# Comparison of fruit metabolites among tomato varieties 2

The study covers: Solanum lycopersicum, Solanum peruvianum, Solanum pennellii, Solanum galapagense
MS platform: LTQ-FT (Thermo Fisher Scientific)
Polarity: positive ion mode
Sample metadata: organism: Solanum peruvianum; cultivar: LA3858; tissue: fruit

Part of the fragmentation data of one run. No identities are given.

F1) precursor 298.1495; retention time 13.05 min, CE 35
101.1404 (23), 118.9513 (100), 136.0916 (28), 180.0099 (54), 239.1347 (3), 242.0217 (2), 252.1875 (6), 262.1692 (4), 263.2583 (3), 280.0734 (23), 280.8428 (44), 289.3178 (6)

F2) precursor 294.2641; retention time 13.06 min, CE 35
173.1859 (3), 249.2220 (100), 276.1815 (7), 277.1258 (8)

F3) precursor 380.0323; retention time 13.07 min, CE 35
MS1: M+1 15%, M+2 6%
311.9464 (100)

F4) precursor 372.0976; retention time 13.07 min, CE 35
136.0657 (100), 201.0366 (3), 219.0344 (3), 236.9666 (13)

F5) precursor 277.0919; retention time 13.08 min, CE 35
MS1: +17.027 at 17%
115.1223 (100), 130.1224 (9), 140.8981 (5), 153.0244 (3), 160.9206 (7), 166.1431 (7), 171.0286 (3), 175.0995 (7), 176.1625 (4), 177.1891 (29), 179.1132 (5), 182.2322 (4), 187.0936 (15), 196.1226 (4), 199.1600 (3), 204.0229 (6), 205.0672 (17), 216.9939 (16), 218.2290 (8), 219.1739 (8), 221.1462 (22), 227.7670 (12), 229.9329 (4), 231.1723 (26), 231.9612 (8), 235.2050 (78), 245.8534 (7), 249.1546 (22), 250.3166 (4), 254.1341 (5), 259.1074 (65), 260.2385 (17), 261.9880 (13), 263.8326 (4), 267.9798 (26), 271.0570 (3)

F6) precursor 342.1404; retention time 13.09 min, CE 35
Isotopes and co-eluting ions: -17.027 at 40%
180.1372 (100)

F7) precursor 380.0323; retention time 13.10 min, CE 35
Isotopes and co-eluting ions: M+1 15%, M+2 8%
311.9785 (100)

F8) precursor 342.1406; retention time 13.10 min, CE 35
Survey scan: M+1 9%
180.1291 (100)

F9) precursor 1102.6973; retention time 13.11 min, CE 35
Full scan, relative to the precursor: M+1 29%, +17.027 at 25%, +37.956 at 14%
339.2998 (6), 392.2620 (2), 485.3981 (15), 486.3828 (13), 487.3280 (5), 504.1918 (3), 505.2492 (3), 514.2941 (2), 515.2709 (3), 536.2004 (3), 599.2920 (5), 607.2593 (5), 608.3876 (3), 619.4009 (2), 633.3987 (5), 647.4945 (25), 648.4078 (15), 665.2549 (73), 666.2263 (100), 731.2575 (2), 834.2372 (3), 860.3544 (3), 892.5063 (9), 893.4430 (8), 971.5254 (6), 989.4885 (6), 1043.2615 (3), 1044.4148 (21), 1074.8625 (2), 1084.0309 (5), 1084.7024 (32)

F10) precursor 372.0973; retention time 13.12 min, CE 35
136.1428 (100), 201.1032 (3), 219.0591 (3), 237.0749 (10), 326.1721 (3), 354.0706 (3)

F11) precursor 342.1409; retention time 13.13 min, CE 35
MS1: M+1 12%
180.0959 (100)

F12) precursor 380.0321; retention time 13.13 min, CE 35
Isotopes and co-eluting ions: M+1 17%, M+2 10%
311.8935 (100)

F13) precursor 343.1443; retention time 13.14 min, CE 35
180.1472 (76), 181.1665 (100)

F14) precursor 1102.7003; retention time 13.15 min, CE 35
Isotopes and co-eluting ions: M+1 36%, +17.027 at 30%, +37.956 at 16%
339.0963 (4), 391.3228 (4), 485.2517 (13), 486.4206 (18), 487.3859 (3), 504.3503 (4), 514.4004 (3), 537.1229 (3), 598.2849 (2), 607.3171 (9), 608.2869 (10), 633.3232 (6), 647.2662 (11), 648.1874 (23), 665.2012 (70), 666.3696 (100), 731.2349 (3), 745.2186 (3), 746.2316 (4), 834.2469 (4), 860.3428 (3), 874.4745 (2), 876.4879 (4), 891.6967 (2), 892.4125 (9), 893.3488 (8), 971.3666 (12), 989.3066 (6), 1043.5177 (3), 1044.5039 (23), 1074.4420 (2), 1084.5791 (44)

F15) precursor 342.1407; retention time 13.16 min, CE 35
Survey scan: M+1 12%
180.1234 (100)

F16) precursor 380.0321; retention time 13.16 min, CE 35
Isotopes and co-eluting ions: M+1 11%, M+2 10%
311.9186 (100)

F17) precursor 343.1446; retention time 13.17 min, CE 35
180.1582 (84), 181.1234 (100)

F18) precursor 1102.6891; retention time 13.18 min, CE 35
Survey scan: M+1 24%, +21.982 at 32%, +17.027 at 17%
339.2295 (10), 340.2418 (3), 357.2202 (3), 372.2763 (2), 485.4351 (20), 486.3411 (18), 487.2076 (3), 504.1408 (4), 505.1957 (5), 514.1731 (5), 515.0323 (4), 599.1765 (3), 607.3203 (11), 608.3011 (7), 617.1526 (3), 620.3079 (3), 632.1713 (6), 633.3610 (5), 638.4103 (3), 647.4553 (24), 648.4265 (37), 665.2222 (80), 666.2302 (100), 746.5018 (3), 779.4313 (3), 834.3364 (3), 835.2076 (3), 875.8068 (7), 891.2532 (3), 892.4393 (11), 893.3665 (8), 971.3712 (13), 989.5823 (4), 1043.9482 (10), 1044.5608 (29), 1084.5931 (48)

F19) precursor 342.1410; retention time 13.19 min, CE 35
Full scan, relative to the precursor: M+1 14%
180.1025 (100)

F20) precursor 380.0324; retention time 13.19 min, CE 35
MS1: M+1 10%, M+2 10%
311.9665 (100)

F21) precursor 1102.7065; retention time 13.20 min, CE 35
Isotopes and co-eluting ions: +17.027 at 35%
339.1337 (7), 372.2220 (3), 373.3136 (3), 485.4495 (15), 486.2508 (18), 487.1845 (4), 504.3486 (6), 505.3695 (4), 536.2620 (4), 598.2891 (3), 607.2859 (9), 608.4412 (10), 632.3657 (3), 647.3663 (20), 648.2977 (21), 665.2488 (69), 666.2933 (100), 745.5791 (2), 746.3980 (9), 834.5116 (2), 835.2502 (2), 857.7014 (2), 860.4320 (3), 892.2787 (7), 893.5850 (9), 971.5116 (8), 989.4543 (11), 1044.2373 (18), 1044.9075 (3), 1074.4727 (3), 1084.5228 (37)

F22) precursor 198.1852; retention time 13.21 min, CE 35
70.0696 (2), 71.0670 (13), 72.0407 (25), 83.1012 (100), 109.1078 (13), 110.0187 (12), 124.0309 (8), 129.0283 (3), 135.0745 (20), 137.1077 (4), 138.1136 (5), 148.9338 (4), 156.1635 (17), 156.9225 (4), 166.0876 (7), 180.1603 (29), 181.1979 (13), 189.8834 (3)

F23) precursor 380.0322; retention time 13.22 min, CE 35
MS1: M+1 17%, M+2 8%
311.9634 (100)

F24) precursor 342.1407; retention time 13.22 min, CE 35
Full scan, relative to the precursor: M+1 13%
180.0816 (100), 274.1349 (3)

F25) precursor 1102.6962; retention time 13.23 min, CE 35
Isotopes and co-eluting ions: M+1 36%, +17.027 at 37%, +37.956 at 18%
339.2399 (7), 340.1977 (4), 372.3562 (3), 391.2463 (2), 423.0336 (3), 485.3134 (18), 486.3517 (24), 487.3569 (6), 504.2076 (7), 505.2401 (3), 584.1748 (3), 599.4963 (3), 607.3126 (12), 608.3769 (14), 633.4531 (4), 647.3994 (23), 648.2790 (26), 665.1887 (75), 666.2163 (100), 713.4418 (3), 745.2737 (5), 746.4580 (3), 834.4658 (3), 835.5028 (4), 857.3405 (4), 860.4631 (3), 874.2610 (2), 876.3654 (3), 891.3815 (4), 892.2809 (19), 893.3053 (10), 971.5277 (8), 989.2349 (7), 1044.3867 (41), 1074.3906 (4), 1084.5581 (58)

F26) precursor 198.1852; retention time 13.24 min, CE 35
79.0941 (22), 88.0405 (2), 97.0933 (100), 105.1252 (3), 107.1328 (55), 109.1429 (8), 121.0743 (64), 123.1250 (13), 124.1075 (6), 129.1674 (2), 137.1313 (4), 138.1320 (6), 139.0887 (5), 142.1508 (5), 154.1866 (6), 157.0416 (3), 163.1007 (18), 166.0758 (3), 168.2083 (2), 180.0756 (18), 181.1958 (9), 189.8238 (6)

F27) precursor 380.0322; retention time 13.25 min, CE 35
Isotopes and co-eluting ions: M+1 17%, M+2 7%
311.9380 (100)

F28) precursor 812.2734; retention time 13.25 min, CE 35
308.1585 (34), 487.9990 (15), 632.0605 (4), 650.0829 (7), 666.5702 (10), 667.3436 (3), 680.1243 (17), 681.0030 (47), 682.0833 (3), 723.2256 (11), 723.9670 (4), 728.7805 (4), 736.6919 (25), 737.5283 (100), 738.4409 (5), 788.9626 (27), 794.1427 (10), 794.9830 (3), 802.7043 (7)

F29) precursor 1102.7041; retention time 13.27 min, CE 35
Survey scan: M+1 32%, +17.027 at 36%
339.3095 (5), 372.1956 (3), 373.3364 (2), 391.4466 (3), 485.3779 (16), 486.2853 (16), 487.3375 (7), 504.1290 (5), 505.1839 (7), 514.4000 (2), 515.3374 (4), 536.0646 (2), 607.3617 (8), 608.3425 (10), 633.2004 (2), 647.2280 (20), 648.2616 (29), 665.2726 (76), 666.3167 (100), 713.4623 (2), 745.3459 (2), 746.3132 (5), 817.1345 (3), 835.3447 (2), 892.3800 (8), 893.4556 (7), 971.5148 (6), 989.5345 (2), 1043.5946 (3), 1044.4207 (22), 1074.3479 (6), 1084.4667 (38)

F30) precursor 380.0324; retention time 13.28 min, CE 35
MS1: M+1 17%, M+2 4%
311.9452 (100)

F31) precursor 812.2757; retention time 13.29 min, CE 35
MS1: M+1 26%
308.1632 (32), 487.9716 (13), 632.2094 (3), 650.0389 (6), 666.6803 (13), 667.5438 (3), 680.1967 (20), 681.0211 (38), 681.9100 (4), 722.8867 (5), 723.7542 (11), 728.2106 (4), 729.0308 (2), 736.6979 (28), 737.5223 (100), 788.8555 (18), 789.5461 (7), 794.1693 (10), 795.0441 (3), 802.6907 (6)

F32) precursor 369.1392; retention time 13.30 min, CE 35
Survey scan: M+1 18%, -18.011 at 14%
111.0995 (4), 159.2001 (10), 201.0610 (24), 208.1079 (43), 209.0421 (9), 215.0612 (10), 219.1911 (15), 220.1407 (17), 223.1809 (29), 237.0812 (13), 247.0392 (14), 249.1631 (11), 275.2551 (4), 281.1220 (75), 288.8695 (5), 290.2110 (3), 294.1594 (4), 304.1348 (14), 305.1586 (15), 307.3233 (10), 308.0262 (25), 309.0486 (18), 315.3387 (15), 318.3071 (2), 327.0355 (67), 328.2560 (25), 329.3834 (3), 332.1671 (4), 333.2434 (3), 334.0474 (4), 338.8367 (4), 341.3832 (3), 346.1152 (34), 349.1934 (6), 351.1951 (100), 360.8179 (49)

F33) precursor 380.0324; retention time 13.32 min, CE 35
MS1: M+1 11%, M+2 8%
311.9155 (100)

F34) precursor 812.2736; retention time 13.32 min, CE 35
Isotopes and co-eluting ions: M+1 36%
308.1119 (20), 439.3337 (2), 488.0974 (7), 650.1779 (4), 665.7296 (2), 666.8078 (14), 679.9653 (9), 680.7525 (46), 681.3919 (10), 682.0351 (5), 722.7224 (4), 723.3458 (12), 724.0836 (7), 728.5046 (6), 736.6723 (30), 737.3817 (100), 738.0311 (27), 788.9861 (34), 789.9975 (2), 794.1389 (15), 794.8732 (3), 802.6705 (9)

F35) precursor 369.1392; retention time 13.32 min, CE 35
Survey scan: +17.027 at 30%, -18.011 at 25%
129.8969 (4), 138.9543 (5), 158.8762 (7), 176.7902 (11), 187.0669 (9), 201.1803 (18), 207.1346 (8), 208.2425 (14), 219.1874 (22), 224.2322 (12), 237.0600 (23), 238.1062 (8), 239.2231 (5), 242.2352 (7), 278.9931 (18), 281.2630 (100), 295.2512 (45), 295.9172 (13), 303.0773 (14), 306.7985 (7), 308.1151 (24), 309.0659 (7), 313.2858 (15), 319.3128 (23), 323.3746 (17), 327.1989 (16), 328.2772 (43), 337.3434 (8), 338.7470 (10), 341.1577 (12), 345.7695 (13), 346.7333 (23), 350.0131 (4), 351.2563 (57), 352.3688 (18), 359.7815 (16)

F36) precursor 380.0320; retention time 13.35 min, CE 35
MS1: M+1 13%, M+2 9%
311.9298 (100)

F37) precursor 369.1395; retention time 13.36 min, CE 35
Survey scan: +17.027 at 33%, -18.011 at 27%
129.1560 (14), 175.1614 (13), 183.0969 (11), 199.1259 (6), 218.7469 (9), 225.1669 (5), 231.1079 (6), 232.2584 (10), 237.0966 (100), 253.9868 (8), 261.2805 (10), 278.7880 (9), 281.2737 (69), 282.0680 (13), 285.3465 (6), 294.1746 (21), 305.1798 (8), 307.8547 (12), 309.1783 (11), 310.1912 (18), 323.1559 (14), 325.2823 (26), 326.1741 (7), 327.2387 (27), 328.3555 (99), 333.1275 (10), 336.8410 (24), 339.6756 (22), 341.1895 (9), 343.0835 (11), 345.3174 (15), 346.0408 (13), 351.0594 (69), 360.0288 (93), 360.7503 (20), 362.7196 (22)

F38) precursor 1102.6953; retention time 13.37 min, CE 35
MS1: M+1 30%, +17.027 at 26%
339.3641 (8), 373.1577 (3), 391.3010 (5), 392.3920 (2), 485.3440 (9), 486.2932 (11), 487.2385 (6), 504.2707 (4), 505.3631 (5), 514.4335 (3), 536.0244 (3), 537.2063 (4), 599.3831 (3), 607.2869 (6), 608.4387 (6), 638.2434 (2), 647.3931 (15), 648.3400 (21), 665.2499 (65), 666.3027 (100), 745.5810 (3), 834.2101 (2), 835.3384 (2), 874.3738 (2), 891.6917 (2), 892.5236 (7), 893.4438 (7), 971.4417 (10), 989.0847 (4), 1043.9028 (5), 1044.5032 (22), 1084.0376 (3), 1084.6556 (41)

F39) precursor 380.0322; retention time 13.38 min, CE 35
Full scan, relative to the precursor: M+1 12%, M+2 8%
311.9933 (100)

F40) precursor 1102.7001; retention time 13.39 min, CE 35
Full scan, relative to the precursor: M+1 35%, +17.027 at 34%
339.0844 (7), 340.1696 (3), 357.1563 (2), 485.3900 (13), 486.3429 (17), 487.3608 (3), 504.5104 (6), 505.4079 (2), 537.3173 (3), 598.7692 (3), 599.5405 (2), 607.1456 (3), 608.2966 (10), 633.2691 (3), 647.2791 (22), 648.3557 (27), 665.2297 (64), 666.3396 (100), 713.5338 (2), 731.1698 (2), 745.3272 (3), 746.0862 (4), 835.4338 (4), 860.3245 (3), 875.5118 (3), 876.5348 (4), 891.4974 (2), 892.3348 (7), 893.1010 (3), 970.9244 (3), 971.6144 (4), 989.5295 (5), 1044.3525 (26), 1074.5305 (5), 1084.0815 (11), 1084.6830 (34)
